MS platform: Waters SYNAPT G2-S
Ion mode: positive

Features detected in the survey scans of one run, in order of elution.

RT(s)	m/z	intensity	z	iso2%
1240	355.0731	2.3e2	-	-
1240	239.8750	2.2e2	-	-
1240	291.8616	2.0e2	-	-
1245	357.8425	8.3e2	-	-
1245	296.9026	5.4e2	-	-
1245	308.8665	4.9e2	-	-
1245	401.8035	4.8e2	-	-
1245	337.8564	3.3e2	-	-
1245	315.8561	3.0e2	-	-
1245	363.8546	2.3e2	-	-
1245	242.9248	2.2e2	-	-
1245	284.8783	1.9e2	-	-
1245	319.8173	1.7e2	-	-
1245	418.7862	1.7e2	-	-
1248	195.9127	9.0e2	-	-
1248	429.2389	4.6e2	-	-
1248	297.8321	3.4e2	-	-
1248	241.8821	3.4e2	-	-
1248	319.8493	2.9e2	-	-
1248	179.9157	2.9e2	-	-
1248	501.7615	2.7e2	-	-
1248	234.8616	2.7e2	-	-
1248	379.7892	2.5e2	-	-
1248	287.8506	2.4e2	-	-
1248	281.0998	2.4e2	-	-
1248	386.8000	1.7e2	-	-
1248	560.2601	1.6e2	-	-
1248	273.8925	1.4e2	-	-
1253	267.8758	4.0e2	-	-
1253	309.8701	3.7e2	-	-
1253	394.7885	2.7e2	-	-
1253	389.7792	2.5e2	-	-
1253	294.8364	2.4e2	-	-
1253	480.2759	1.9e2	-	-
1253	421.7833	1.9e2	-	-
1253	302.0753	1.9e2	-	-
1253	396.8018	1.7e2	-	-
1253	524.7426	1.7e2	-	-
1253	496.3388	1.6e2	-	-
1253	484.7563	1.6e2	-	-
1253	294.9395	1.5e2	-	-
1256	412.7969	3.0e2	-	-
1256	664.1754	2.9e2	1	-
1256	278.8349	2.2e2	-	-
1256	553.7462	1.9e2	-	-
1256	364.8639	1.8e2	-	-
1261	385.8452	7.5e2	-	-
1261	314.8753	3.7e2	-	-
1261	392.8088	2.9e2	-	-
1261	419.7814	2.6e2	-	-
1261	408.8562	2.0e2	-	-
1261	445.8055	1.9e2	-	-
1261	302.8194	1.8e2	-	-
1264	290.8578	5.6e2	-	-
1264	408.7891	3.1e2	-	-
1264	369.7987	2.1e2	-	-
1264	499.7884	2.1e2	-	-
1264	425.8298	1.8e2	-	-
1264	537.7776	1.7e2	-	-
1268	348.0698	7.9e2	-	-
1268	257.8854	3.7e2	-	-
1268	355.8039	2.6e2	-	-
1268	172.8615	2.5e2	-	-
1268	373.8111	2.3e2	-	-
1268	387.8313	2.2e2	-	-
1268	471.7917	2.1e2	-	-
1273	334.8206	4.3e2	-	-
1273	461.7731	2.8e2	-	-
1273	412.7644	2.6e2	-	-
1273	469.7958	2.1e2	-	-
1273	390.8242	1.9e2	-	-
1273	302.8560	1.6e2	-	-
1276	262.8591	6.5e2	-	-
1276	275.8905	4.9e2	-	-
1276	309.8641	4.7e2	-	-
1276	295.8332	4.2e2	-	-
1276	386.8413	3.1e2	-	-
1276	314.8447	2.2e2	-	-
1276	353.8265	2.2e2	-	-
1276	463.7718	2.2e2	-	-
1276	251.9012	2.2e2	-	-
1276	318.8479	2.1e2	-	-
1276	316.8687	2.0e2	-	-
1276	263.8891	1.4e2	-	-
1276	340.8123	1.3e2	-	-
1281	335.8624	9.4e2	-	-
1281	407.8204	9.1e2	-	-
1281	270.9037	3.3e2	-	-
1281	429.7681	3.1e2	-	-
1281	507.7777	3.0e2	-	-
1281	364.8225	2.1e2	-	-
1281	371.8097	2.1e2	-	-
1281	449.7783	2.0e2	-	-
1281	459.7981	1.2e2	-	-
1284	389.8160	4.3e2	-	-
1284	270.9770	2.7e2	-	-
1284	173.8692	2.4e2	-	-
1284	428.0386	2.1e2	-	-
1284	327.8436	1.8e2	-	-
1284	413.7947	1.8e2	-	-
1284	330.8749	1.8e2	-	-
1289	409.8183	3.5e2	-	-
1289	554.7467	3.2e2	-	-
1289	411.7893	2.6e2	-	-
1289	534.7479	2.0e2	-	-
1289	431.7921	1.8e2	-	-
1289	310.8646	1.8e2	-	-
1292	392.8196	6.0e2	-	-
1292	330.8460	5.3e2	-	-
1292	262.8685	3.6e2	-	-
1292	347.8208	3.1e2	-	-
1292	319.8546	3.0e2	-	-
1292	380.8327	2.7e2	-	-
1292	242.9250	2.7e2	-	-
1292	242.8844	2.3e2	-	-
1292	402.8011	2.3e2	-	-
1292	463.7781	2.1e2	-	-
1292	373.8043	1.6e2	-	-
1292	364.8604	1.5e2	-	-
1296	140.0691	6.9e2	-	-
1296	399.8038	4.7e2	-	-
1296	130.0499	4.0e2	-	-
1296	255.8773	3.9e2	-	-
1296	412.7921	3.7e2	-	-
1296	246.8894	3.5e2	-	-
1296	350.8231	2.8e2	-	-
1296	248.8807	2.5e2	-	-
1296	475.8111	2.2e2	-	-
1296	270.9204	2.1e2	-	-
1296	408.8204	2.0e2	-	-
1296	257.1425	1.8e2	-	-
1296	400.8310	1.4e2	-	-
1300	336.8625	3.6e2	-	-
1300	280.8625	2.4e2	-	-
1300	261.8584	2.2e2	-	-
1300	281.0985	2.1e2	-	-
1300	289.8525	2.0e2	-	-
1300	428.8772	1.6e2	-	-
1304	218.9292	6.5e2	-	-
1304	252.9014	3.7e2	-	-
1304	367.8238	3.2e2	-	-
1304	375.8494	3.0e2	-	-
1304	157.8972	3.0e2	-	-
1304	314.8494	3.0e2	-	-
1304	338.8608	2.2e2	-	-
1304	470.8023	2.0e2	-	-
1304	333.8203	1.8e2	-	-
1304	409.7910	1.6e2	-	-
1309	379.8239	6.1e2	-	-
1309	392.8158	4.8e2	1	-
1309	347.8149	4.1e2	-	-
1309	447.8094	3.6e2	-	-
1309	297.8713	3.4e2	-	-
1309	407.8265	3.4e2	-	-
1309	239.8749	3.3e2	-	-
1309	552.7549	3.0e2	-	-
1309	398.8292	2.7e2	-	-
1309	346.8537	2.4e2	-	-
1309	320.8577	2.4e2	-	-
1309	305.8629	2.3e2	-	-
1309	476.7669	2.3e2	-	-
1309	467.7925	2.1e2	-	-
1309	362.9174	1.9e2	-	-
1312	149.0226	3.4e2	-	-
1312	439.7954	3.3e2	-	-
1312	664.1649	3.2e2	-	-
1312	387.8397	2.9e2	-	-
1312	247.8866	2.5e2	-	-
1312	264.9013	2.3e2	-	-
1312	395.7972	2.1e2	-	-
1317	363.8613	4.3e2	-	-
1317	309.8680	4.0e2	-	-
1317	469.7968	3.2e2	-	-
1317	382.8332	2.8e2	-	-
1317	332.9472	2.2e2	-	-
1317	291.8666	1.9e2	-	-
1317	319.8160	1.6e2	-	-
1320	224.9133	7.3e2	-	-
1320	309.9352	4.5e2	-	-
1320	275.8868	4.3e2	-	-
1320	418.7739	3.3e2	-	-
1320	470.7948	2.9e2	-	-
1320	281.8609	2.4e2	-	-
1320	247.8937	2.4e2	-	-
1320	341.8307	2.3e2	-	-
1320	537.7780	2.3e2	-	-
1320	422.8583	2.2e2	-	-
1320	475.8042	2.2e2	-	-
1320	424.8907	1.8e2	-	-
1323	363.8177	3.8e2	-	-
1323	133.9117	3.2e2	-	-
1323	357.8370	3.0e2	-	-
1323	415.2709	2.3e2	-	-
1323	332.8486	2.3e2	-	-
1323	411.7954	2.1e2	-	-
1323	277.8724	2.1e2	-	-
1323	382.8634	1.8e2	-	-
1328	348.0694	9.3e2	-	-
1328	365.1021	5.5e2	-	-
1328	380.8231	4.1e2	-	-
